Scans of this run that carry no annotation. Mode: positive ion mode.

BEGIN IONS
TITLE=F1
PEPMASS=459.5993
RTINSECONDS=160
306.224 18
257.129 19
228.134 40
216.095 26
175.046 17
157.068 18
152.059 47
137.064 19
136.062 100
112.050 20
END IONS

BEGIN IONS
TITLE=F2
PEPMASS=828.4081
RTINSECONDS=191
828.407 29
681.349 10
587.273 20
489.198 29
488.198 100
341.217 16
341.145 12
313.149 10
242.150 16
213.086 11
END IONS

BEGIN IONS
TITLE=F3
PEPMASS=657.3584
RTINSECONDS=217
505.790 16
413.249 21
395.235 17
340.204 26
301.158 21
300.156 100
269.850 15
245.133 26
203.101 23
120.080 15
END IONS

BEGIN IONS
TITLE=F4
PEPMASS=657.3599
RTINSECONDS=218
657.358 38
614.806 16
455.268 16
301.160 21
300.154 100
285.128 17
245.126 19
217.134 19
203.104 15
138.070 18
END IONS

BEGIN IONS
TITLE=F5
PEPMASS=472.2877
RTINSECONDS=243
416.892 16
388.651 15
348.194 15
342.870 17
334.140 15
248.053 32
247.049 100
246.064 16
242.055 19
136.057 15
END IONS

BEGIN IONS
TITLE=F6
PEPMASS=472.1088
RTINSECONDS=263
390.031 13
383.242 15
379.081 17
277.012 14
249.054 14
248.052 68
247.048 100
130.066 15
129.100 14
106.922 13
END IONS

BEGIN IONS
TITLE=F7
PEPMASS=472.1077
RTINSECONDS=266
354.195 10
339.656 11
252.172 11
248.052 18
247.048 100
232.138 10
214.135 11
194.997 11
165.100 13
115.032 12
END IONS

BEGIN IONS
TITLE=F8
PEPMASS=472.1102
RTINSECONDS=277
418.827 7
268.135 9
250.182 22
249.061 11
248.050 18
247.048 100
223.016 7
107.083 8
105.064 8
101.055 8
END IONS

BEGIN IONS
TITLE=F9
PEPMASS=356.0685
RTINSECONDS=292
281.019 25
273.055 40
263.011 27
253.045 43
244.038 17
237.032 49
225.065 33
219.021 41
207.056 100
179.068 17
END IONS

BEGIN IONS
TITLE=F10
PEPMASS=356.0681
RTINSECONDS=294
273.053 48
256.049 25
255.044 39
254.042 18
253.045 71
237.032 43
225.067 25
207.055 100
181.078 19
150.042 17
END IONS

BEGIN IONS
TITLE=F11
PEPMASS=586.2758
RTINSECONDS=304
489.302 45
488.301 100
454.005 22
450.268 19
439.268 17
431.314 21
414.289 22
412.288 33
337.253 23
321.247 17
END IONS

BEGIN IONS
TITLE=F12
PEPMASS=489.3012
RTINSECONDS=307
489.301 100
472.310 14
471.292 22
470.291 26
414.273 36
413.261 29
262.075 18
244.169 34
115.010 16
110.073 14
END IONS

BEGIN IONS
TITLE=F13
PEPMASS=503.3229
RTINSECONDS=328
360.871 15
337.217 14
262.178 15
261.166 46
260.164 87
258.186 25
244.170 100
200.895 14
118.088 15
97.064 15
END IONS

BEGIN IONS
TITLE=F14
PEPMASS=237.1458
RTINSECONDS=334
226.073 8
207.054 7
194.083 100
193.076 65
192.068 10
180.060 7
179.060 17
168.079 7
166.065 7
140.046 5
END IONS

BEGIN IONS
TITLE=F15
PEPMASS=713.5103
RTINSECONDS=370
438.202 8
437.194 17
424.188 8
300.305 8
299.306 100
283.283 22
282.279 42
199.183 12
156.950 8
79.054 8
END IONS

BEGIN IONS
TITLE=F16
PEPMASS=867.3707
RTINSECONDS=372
605.547 5
603.527 10
455.168 18
454.166 27
453.168 100
438.148 4
437.186 10
410.794 4
311.253 8
200.873 4
END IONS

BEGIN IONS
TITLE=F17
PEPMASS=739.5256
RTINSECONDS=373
589.839 9
437.193 42
327.332 10
326.395 8
326.325 38
325.321 100
323.306 12
309.299 11
308.295 20
155.036 9
END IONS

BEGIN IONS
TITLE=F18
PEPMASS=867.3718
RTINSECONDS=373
694.705 13
553.288 14
455.174 26
454.232 14
454.177 23
453.168 100
437.204 17
341.311 13
275.192 14
183.071 14
END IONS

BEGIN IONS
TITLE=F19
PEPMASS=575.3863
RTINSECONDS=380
494.985 16
442.207 13
417.127 13
376.185 16
289.199 20
288.197 100
282.284 13
258.286 16
241.199 16
233.193 14
END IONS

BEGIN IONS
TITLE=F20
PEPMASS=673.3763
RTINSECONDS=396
673.377 100
527.319 29
504.248 14
503.254 32
381.261 30
315.108 38
211.130 25
162.072 14
153.131 19
129.055 13
END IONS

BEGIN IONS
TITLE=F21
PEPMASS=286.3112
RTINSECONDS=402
200.073 23
188.070 27
186.055 58
175.062 100
172.079 40
159.062 27
147.067 21
146.058 30
119.089 22
93.059 21
END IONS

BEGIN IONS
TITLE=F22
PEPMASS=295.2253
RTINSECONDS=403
210.089 14
185.086 14
184.076 16
172.075 54
160.074 19
159.068 100
146.061 16
145.051 15
121.144 10
116.049 14
END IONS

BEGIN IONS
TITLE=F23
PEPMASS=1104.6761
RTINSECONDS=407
996.540 9
674.374 9
673.377 18
499.279 9
455.294 28
454.292 100
454.030 9
436.285 20
244.032 9
156.080 10
END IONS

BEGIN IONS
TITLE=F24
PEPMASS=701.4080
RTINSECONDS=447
701.406 100
556.356 27
555.353 37
419.186 21
409.290 27
316.114 20
315.102 24
301.141 23
266.100 16
184.075 47
END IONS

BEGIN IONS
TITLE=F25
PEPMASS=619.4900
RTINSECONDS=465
434.063 4
366.297 4
322.246 21
321.241 100
319.228 5
318.779 5
277.216 5
258.276 5
251.778 6
167.027 5
END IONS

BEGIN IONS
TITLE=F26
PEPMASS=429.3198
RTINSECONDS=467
429.319 100
337.185 21
324.322 28
202.134 19
192.088 20
181.054 18
132.100 31
109.102 18
100.078 25
91.057 21
END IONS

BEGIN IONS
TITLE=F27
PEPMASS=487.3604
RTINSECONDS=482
487.361 100
267.181 9
225.075 16
193.191 9
151.072 11
132.101 9
131.088 11
121.103 9
119.079 9
118.083 9
END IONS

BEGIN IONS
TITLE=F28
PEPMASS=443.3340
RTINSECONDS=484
443.336 100
426.221 9
377.268 8
261.130 8
171.019 7
163.116 9
124.939 9
118.105 7
95.084 8
86.095 9
END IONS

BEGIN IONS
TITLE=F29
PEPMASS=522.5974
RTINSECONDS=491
522.596 100
398.724 13
348.265 12
268.174 15
247.172 12
239.073 12
232.114 15
211.083 12
142.950 12
125.084 14
END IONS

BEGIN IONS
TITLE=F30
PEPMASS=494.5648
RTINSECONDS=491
494.567 100
395.271 10
251.091 10
228.130 11
217.118 11
215.128 10
167.094 10
139.042 11
128.070 11
125.099 11
END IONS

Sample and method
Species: Pseudomonas aeruginosa
Acquired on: maXis
Study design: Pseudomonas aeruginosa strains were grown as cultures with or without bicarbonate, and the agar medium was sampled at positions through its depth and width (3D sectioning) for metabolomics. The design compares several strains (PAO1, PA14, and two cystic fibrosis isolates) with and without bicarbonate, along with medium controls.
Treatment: no bicarbonate (control)
Strain: PACF08
Title: Bicarbonate and Pseudomonas 3D
